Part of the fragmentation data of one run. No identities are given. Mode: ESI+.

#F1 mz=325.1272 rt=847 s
105.068|19 118.944|21 150.059|50 165.075|28 168.919|8 179.053|9 202.905|100 202.967|10 220.915|36 280.869|9

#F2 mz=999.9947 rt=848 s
404.475|8 641.196|100 641.384|12 641.487|24 641.546|10 641.701|7 745.461|9 796.439|6 816.370|6 971.523|6

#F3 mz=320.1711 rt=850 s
100.048|100 109.101|29 124.960|19 156.954|21 161.974|16 182.934|11 200.932|24 202.897|43 202.949|8 215.078|14

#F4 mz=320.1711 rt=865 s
100.051|100 101.061|8 147.072|36 152.898|10 156.880|8 156.914|9 173.098|22 175.956|7 178.127|13 202.915|34

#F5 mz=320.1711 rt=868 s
100.047|97 117.911|34 123.051|67 128.066|50 148.105|20 158.867|62 184.889|50 198.940|28 202.907|78 244.884|100

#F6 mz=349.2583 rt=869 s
105.070|22 107.083|33 109.102|100 117.067|21 152.907|16 159.112|14 202.911|20 214.860|17 232.873|13 244.894|18

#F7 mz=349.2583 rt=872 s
105.068|29 107.085|23 109.029|9 118.924|12 119.080|14 185.128|19 193.118|35 214.860|100 232.869|77 240.165|21

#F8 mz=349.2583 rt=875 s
111.080|25 119.081|57 132.893|42 152.897|64 168.093|36 197.846|22 212.863|28 214.859|100 221.094|26 232.874|91

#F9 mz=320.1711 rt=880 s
100.047|100 114.948|20 118.091|10 140.948|11 181.919|11 182.937|13 184.898|15 216.844|10 220.915|23 244.887|10

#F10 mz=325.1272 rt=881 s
123.046|45 123.122|16 137.024|11 161.074|26 177.859|17 178.904|13 182.910|12 202.906|29 220.916|100 225.119|12

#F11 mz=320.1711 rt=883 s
100.048|100 101.061|39 113.958|20 116.926|16 117.013|24 118.082|18 125.055|47 198.971|15 202.909|40 220.927|15

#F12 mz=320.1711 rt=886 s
100.048|100 113.953|25 114.940|43 122.019|22 122.939|30 136.923|34 145.011|20 171.868|42 184.898|49 278.074|48

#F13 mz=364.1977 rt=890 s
100.047|100 108.042|59 130.925|65 140.072|87 154.914|49 158.891|57 171.909|54 203.004|35 214.847|32 232.864|45

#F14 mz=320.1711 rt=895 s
100.047|100 114.950|17 140.065|10 143.079|21 147.077|14 149.138|19 153.066|9 192.940|10 202.913|31 220.913|18

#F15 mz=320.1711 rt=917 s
100.047|100 152.902|24 168.891|11 171.067|17 178.974|11 184.890|10 184.934|24 202.909|41 211.074|18 232.883|10

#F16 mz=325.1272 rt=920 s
111.955|36 123.075|19 139.003|33 158.000|8 188.963|26 194.883|55 202.905|100 220.914|46 220.968|8 232.864|38

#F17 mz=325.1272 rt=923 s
101.021|32 110.058|50 134.896|30 170.077|42 177.951|12 202.909|100 208.983|10 262.891|17 264.780|12 264.885|27

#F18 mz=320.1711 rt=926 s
100.046|87 101.055|100 111.003|26 125.059|38 134.937|24 137.093|42 144.914|38 148.967|42 166.868|33 182.905|35

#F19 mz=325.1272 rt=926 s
111.013|9 116.964|11 121.058|32 164.871|31 178.892|12 184.915|39 202.910|100 220.923|9 246.883|22 264.878|16

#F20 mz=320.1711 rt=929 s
100.045|81 101.049|100 123.064|22 152.901|25 184.927|30 188.944|36 202.901|49 209.889|10 220.918|59 246.880|21

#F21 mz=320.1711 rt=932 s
100.048|100 100.119|14 108.076|15 124.935|29 124.969|14 168.086|11 171.058|12 194.966|18 202.911|35 290.104|13

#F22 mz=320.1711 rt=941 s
100.008|15 100.046|100 164.930|28 171.077|44 198.898|22 202.911|56 202.957|20 220.916|24 226.047|14 232.872|16

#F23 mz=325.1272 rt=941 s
107.089|18 122.986|31 129.010|25 136.868|27 168.894|16 170.114|15 187.865|13 192.875|19 202.907|100 220.921|26

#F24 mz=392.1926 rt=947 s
100.048|60 108.043|60 134.911|24 136.059|100 138.957|20 181.906|18 214.072|22 219.127|15 237.976|37 292.852|11

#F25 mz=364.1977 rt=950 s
100.050|67 134.888|85 152.907|92 162.135|64 176.895|56 177.041|95 214.854|61 232.857|64 259.185|70 274.833|100

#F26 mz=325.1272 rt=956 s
117.066|20 148.058|22 160.888|27 188.922|13 190.846|14 202.909|24 205.114|14 220.922|100 235.826|19 264.051|12

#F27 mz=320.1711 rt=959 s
100.048|100 140.958|43 180.875|41 182.920|42 182.996|78 199.929|31 202.896|97 212.880|24 220.926|24 295.800|10

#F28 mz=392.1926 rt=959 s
100.048|100 108.045|25 121.073|33 137.059|15 144.040|25 151.081|24 173.134|26 176.059|33 205.077|30 258.920|25

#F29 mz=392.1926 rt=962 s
115.052|16 136.057|100 147.077|36 152.999|13 160.898|16 199.071|12 206.093|20 301.178|17 342.084|12 364.208|38

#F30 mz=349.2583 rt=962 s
105.075|26 109.099|34 135.114|24 146.093|45 146.934|18 152.900|23 215.871|32 232.872|100 238.169|18 243.098|32

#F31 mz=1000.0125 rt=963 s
402.870|100 403.108|10 403.147|10 496.272|11 533.257|5 552.545|48 552.838|2 690.221|3 749.908|3 789.672|6

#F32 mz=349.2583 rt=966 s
112.962|10 122.099|8 131.979|16 146.922|19 203.927|9 203.962|8 214.855|100 232.870|50 246.920|18 308.789|10

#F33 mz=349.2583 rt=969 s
102.091|38 105.066|69 109.101|41 111.079|50 150.903|36 199.115|49 204.828|35 212.832|40 214.855|38 232.869|100

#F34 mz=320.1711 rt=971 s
100.048|77 102.053|37 123.035|30 123.076|28 125.055|19 128.030|100 198.923|23 202.799|20 202.905|51 214.865|32

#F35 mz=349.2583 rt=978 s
105.070|32 111.073|62 118.085|100 119.081|66 141.075|23 144.086|43 152.900|26 202.905|23 232.861|75 324.792|54

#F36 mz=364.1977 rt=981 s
100.047|55 101.040|43 107.902|66 119.082|59 123.055|23 136.064|100 157.812|16 194.870|21 214.855|44 270.756|12

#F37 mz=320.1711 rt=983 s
100.049|100 120.942|17 120.989|21 126.862|30 131.081|13 138.986|19 152.985|20 202.910|75 204.925|28 217.042|9

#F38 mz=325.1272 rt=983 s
112.870|8 120.950|30 120.986|7 136.899|6 169.942|21 182.884|47 192.887|21 194.851|100 202.909|31 204.917|11

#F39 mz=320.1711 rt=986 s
100.048|100 105.956|8 117.008|5 123.081|16 132.912|9 140.957|12 146.991|8 158.874|5 203.229|7 220.922|11

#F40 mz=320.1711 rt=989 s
100.044|34 113.059|18 119.042|37 125.059|42 140.956|42 178.870|20 181.973|23 197.859|25 202.913|100 255.068|33

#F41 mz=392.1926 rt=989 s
100.047|100 108.037|12 109.085|18 136.062|16 136.933|22 165.061|9 172.111|11 172.134|9 243.098|20 288.884|17

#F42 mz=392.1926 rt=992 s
100.045|36 124.054|49 128.060|50 131.082|41 167.086|45 216.898|37 232.866|100 271.127|17 274.836|34 294.848|16

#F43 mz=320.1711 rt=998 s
100.047|83 101.021|24 116.989|8 119.082|8 125.058|29 127.083|14 128.066|37 162.901|7 202.907|100 208.878|23

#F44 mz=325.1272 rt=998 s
105.031|56 119.087|16 134.921|23 163.116|38 166.951|23 194.870|42 200.921|50 202.904|47 220.916|100 272.158|19

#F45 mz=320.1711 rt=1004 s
100.049|100 109.097|10 123.052|36 125.064|26 132.972|10 145.023|7 159.117|10 180.915|8 198.924|10 202.904|34

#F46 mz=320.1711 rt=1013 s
100.046|69 125.057|36 126.943|34 156.900|54 176.871|20 181.102|28 182.903|34 184.893|41 202.904|100 206.909|46

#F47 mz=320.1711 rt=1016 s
100.048|100 108.977|16 120.921|22 122.103|10 125.052|25 134.897|32 158.067|28 202.906|39 253.098|7 297.843|11

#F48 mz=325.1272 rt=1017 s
109.100|94 118.919|100 146.934|28 148.106|24 171.079|11 180.948|10 192.112|20 192.877|17 193.876|14 194.871|56

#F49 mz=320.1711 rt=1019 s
100.049|100 113.962|4 159.106|11 159.914|5 172.935|98 173.097|5 177.971|42 202.910|11 237.286|5 246.959|7

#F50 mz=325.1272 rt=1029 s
118.911|18 130.928|5 149.896|20 158.867|8 163.027|9 182.914|5 202.906|100 203.072|8 207.192|8 262.864|14

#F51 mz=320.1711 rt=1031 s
100.049|100 101.046|49 102.059|46 126.062|56 152.906|45 168.872|51 181.104|49 184.895|36 188.902|38 228.105|48

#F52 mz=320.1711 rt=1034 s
100.051|100 100.099|15 101.058|12 105.067|19 116.918|9 136.057|19 145.066|7 171.063|25 202.904|13 262.871|7

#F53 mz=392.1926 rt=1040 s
100.049|100 108.040|12 132.071|23 147.107|24 150.060|31 158.899|17 226.878|11 260.923|23 302.817|8 377.031|9

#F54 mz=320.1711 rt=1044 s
100.045|100 101.046|45 108.044|27 115.864|39 125.058|22 143.079|21 160.902|32 177.121|27 184.893|22 202.901|20

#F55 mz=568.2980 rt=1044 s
101.064|100 143.062|35 205.084|53 211.179|38 355.124|56 367.242|56 402.835|61 431.765|24 479.259|29 545.201|24

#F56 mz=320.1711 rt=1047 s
100.048|100 101.047|38 105.088|11 152.949|23 171.072|15 184.888|14 186.914|20 186.949|14 202.907|15 215.867|14

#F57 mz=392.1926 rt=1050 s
100.050|100 101.046|49 107.082|41 107.968|20 133.059|18 148.028|15 164.950|26 201.930|23 207.028|22 253.978|18

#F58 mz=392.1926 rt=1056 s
100.048|100 146.092|11 170.788|15 184.995|16 213.105|22 230.940|66 232.893|28 261.950|28 272.856|31 272.887|17

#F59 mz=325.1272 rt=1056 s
119.052|17 139.030|56 142.945|37 156.059|42 156.093|15 172.861|27 184.032|46 202.903|36 207.865|53 220.915|100

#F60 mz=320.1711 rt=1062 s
100.048|100 114.875|11 156.962|12 158.859|19 171.074|7 183.907|10 188.926|10 198.926|22 202.902|13 224.917|14

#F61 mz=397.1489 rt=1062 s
120.042|100 123.072|52 131.092|41 170.863|86 189.106|90 260.938|59 269.947|45 280.890|26 304.800|24 376.853|28

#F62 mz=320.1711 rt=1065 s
100.048|100 100.096|10 101.048|14 109.063|16 114.947|17 114.994|33 125.058|60 171.064|17 198.238|7 221.118|8

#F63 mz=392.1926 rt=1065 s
100.049|62 101.065|15 151.037|18 169.089|54 172.087|42 173.048|43 180.869|25 216.841|100 274.843|50 284.129|58

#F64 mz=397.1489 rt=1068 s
141.063|27 144.915|19 161.034|15 206.863|100 233.844|63 279.157|51 279.967|24 295.708|29 336.144|63 393.309|17

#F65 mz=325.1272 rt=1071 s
111.080|55 131.083|40 138.963|17 141.916|18 149.834|100 156.871|17 184.894|38 202.905|38 204.928|37 220.912|50

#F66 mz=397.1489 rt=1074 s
122.832|22 125.081|100 130.064|25 136.062|46 151.039|37 171.103|52 211.083|86 255.156|44 258.896|36 386.392|20

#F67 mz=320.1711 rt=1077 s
100.046|100 101.054|20 112.874|21 123.057|18 140.911|14 171.059|23 185.109|24 198.928|13 202.904|32 211.114|49

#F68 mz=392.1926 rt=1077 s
100.048|100 101.047|13 132.084|49 136.878|32 137.090|29 138.056|17 164.104|38 172.960|37 185.069|14 240.903|12

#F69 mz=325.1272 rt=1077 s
103.054|43 128.869|25 148.921|25 155.081|29 162.928|12 184.900|13 202.906|100 204.925|22 220.920|14 303.175|10

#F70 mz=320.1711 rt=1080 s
100.046|22 116.884|9 133.061|8 156.887|16 160.910|20 190.912|7 198.940|10 202.909|100 204.984|7 274.177|13

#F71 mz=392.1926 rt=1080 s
100.047|9 108.042|27 136.062|20 173.044|11 174.068|100 185.193|12 191.146|19 256.819|19 266.039|22 294.146|10

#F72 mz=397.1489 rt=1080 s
115.074|23 136.921|27 149.061|46 149.095|100 204.073|66 232.868|40 243.089|59 243.144|20 280.882|19 325.106|28

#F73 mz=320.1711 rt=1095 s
100.052|100 101.045|21 122.915|15 131.085|14 132.095|7 132.911|23 159.968|16 202.906|21 264.130|8 292.174|9

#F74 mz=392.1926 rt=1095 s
100.049|100 121.065|24 121.097|27 136.932|30 140.071|56 220.842|35 232.865|41 234.837|52 292.852|19 327.131|14

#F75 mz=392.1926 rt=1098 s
100.045|100 125.066|24 135.012|22 222.029|18 237.094|23 253.971|39 289.055|25 289.789|46 303.785|32 325.019|39

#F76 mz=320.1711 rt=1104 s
107.085|52 109.101|100 125.058|42 140.953|62 141.070|72 142.933|35 150.951|26 185.095|37 214.863|30 220.914|42

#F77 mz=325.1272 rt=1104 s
107.079|16 129.070|30 143.024|47 175.892|18 176.876|13 200.925|18 200.949|13 202.903|100 254.150|36 264.897|27

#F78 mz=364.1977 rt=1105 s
119.079|22 120.984|77 174.968|67 182.926|19 202.896|69 214.863|100 214.927|18 215.064|13 274.847|34 290.846|32

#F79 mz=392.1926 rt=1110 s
100.047|100 143.072|8 178.988|8 181.891|12 216.865|19 220.913|12 223.089|8 256.827|10 260.977|26 301.227|12

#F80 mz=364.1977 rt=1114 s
135.094|52 155.886|7 202.898|11 208.933|32 209.875|32 214.862|100 232.869|71 257.830|14 274.837|73 336.115|21

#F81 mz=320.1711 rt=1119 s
100.047|100 101.060|65 125.058|10 143.087|34 163.107|20 174.084|27 196.863|9 202.911|64 218.069|19 225.040|11

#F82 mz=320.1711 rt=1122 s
100.048|100 101.056|65 119.091|15 125.056|48 173.056|17 198.923|15 202.907|51 206.935|75 218.875|22 220.920|18

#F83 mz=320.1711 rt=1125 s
100.047|100 101.061|82 105.028|19 130.071|32 145.064|34 171.119|32 186.044|25 188.901|23 202.914|21 203.062|42

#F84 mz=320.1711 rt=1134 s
100.047|100 110.059|26 119.089|13 127.035|22 134.099|15 140.961|24 140.991|13 154.986|14 237.125|24 300.035|16

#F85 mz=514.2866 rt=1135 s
100.046|100 100.083|11 117.051|19 125.059|34 125.099|13 310.096|14 319.145|23 413.136|12 419.772|9 457.731|18

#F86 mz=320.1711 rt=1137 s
100.048|100 114.999|67 125.060|55 131.114|10 132.964|24 157.078|34 160.953|8 191.981|13 202.910|35 228.864|11

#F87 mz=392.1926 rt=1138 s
100.048|100 101.055|56 103.047|54 145.011|24 168.898|34 171.073|30 178.080|14 226.920|35 246.881|13 272.816|27

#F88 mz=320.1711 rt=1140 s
100.048|100 100.111|10 101.057|48 106.988|19 107.020|9 135.100|28 158.871|8 172.856|40 173.072|29 202.923|15

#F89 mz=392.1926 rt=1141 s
100.047|100 103.054|34 103.123|8 176.067|12 212.832|12 214.856|24 232.875|25 261.162|24 264.154|8 302.062|8

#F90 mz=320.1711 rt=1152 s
100.046|100 100.140|29 101.048|93 108.042|18 117.011|25 136.108|26 152.903|56 202.916|25 244.873|33 261.312|18

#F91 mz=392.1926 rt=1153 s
100.049|100 102.949|44 136.061|17 148.986|16 172.853|22 222.100|18 228.874|19 258.929|53 290.877|16 363.127|58

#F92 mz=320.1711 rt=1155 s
100.049|100 101.051|26 121.035|25 125.885|31 175.008|87 176.028|29 179.079|33 198.918|28 202.902|44 224.898|27

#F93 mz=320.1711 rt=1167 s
100.047|100 104.050|9 112.969|7 125.058|21 145.004|18 168.903|16 183.936|9 184.894|28 202.910|7 280.222|32

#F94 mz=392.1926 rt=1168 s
100.051|100 123.861|3 131.081|22 136.063|11 137.052|10 185.139|6 232.858|5 240.861|26 310.114|5 340.851|5

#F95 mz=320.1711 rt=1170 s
100.045|77 116.919|33 125.063|100 126.058|80 133.059|39 134.892|45 138.998|48 140.956|24 145.028|24 182.965|49

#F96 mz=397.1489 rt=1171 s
109.097|45 136.066|100 153.019|71 153.074|34 183.131|50 212.915|28 218.956|44 220.895|81 292.830|40 312.845|57

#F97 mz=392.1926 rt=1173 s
100.045|100 101.050|72 136.067|33 146.983|42 187.151|48 188.104|20 191.054|48 220.916|20 249.041|9 263.099|30

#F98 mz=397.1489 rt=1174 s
105.076|36 122.944|76 132.046|39 177.099|100 181.047|92 187.073|27 200.926|25 220.918|12 264.896|21 294.861|18

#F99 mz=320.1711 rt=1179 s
100.049|100 111.002|12 125.063|20 165.101|11 171.069|8 186.916|9 197.858|10 213.838|9 230.111|5 290.181|6

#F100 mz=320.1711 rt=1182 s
114.059|22 179.062|21 184.928|46 198.126|100 202.914|66 213.881|35 220.914|28 280.891|48 296.683|59 314.802|26

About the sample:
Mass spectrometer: 6530 QTOF
Run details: run type: blank
Study: sildenafil 5 species in vitro 4 hours data.
